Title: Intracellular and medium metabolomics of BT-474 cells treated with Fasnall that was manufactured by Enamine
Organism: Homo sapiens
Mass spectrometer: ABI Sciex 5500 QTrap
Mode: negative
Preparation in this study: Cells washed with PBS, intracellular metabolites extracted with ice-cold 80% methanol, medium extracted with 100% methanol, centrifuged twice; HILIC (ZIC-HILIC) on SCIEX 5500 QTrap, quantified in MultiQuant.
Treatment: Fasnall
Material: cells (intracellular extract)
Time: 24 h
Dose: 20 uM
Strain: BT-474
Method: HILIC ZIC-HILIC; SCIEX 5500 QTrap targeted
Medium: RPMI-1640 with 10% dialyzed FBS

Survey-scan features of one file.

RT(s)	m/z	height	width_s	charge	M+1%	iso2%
472	74.007	1.3e3	9	-	-	-
474	426.020	1.2e3	15	-	-	-
478	408.011	2.9e3	9	-	-	-
480	408.011	3.1e3	11	-	-	-
480	426.020	1.2e3	15	-	-	-
489	99.009	1.4e3	13	-	-	-
493	71.014	4.7e4	31	-	-	-
500	99.009	1.6e3	5	-	-	-
523	78.960	1.2e3	12	-	-	-
528	173.009	5.0e4	69	-	-	-
531	111.009	6.0e5	35	-	-	-
547	78.960	1.1e3	3	-	-	-
564	78.960	1.2e3	7	-	-	-
770	131.083	4.9e6	20	-	-	-
770	156.078	3.4e5	17	-	-	-
912	111.009	6.5e3	17	-	-	-
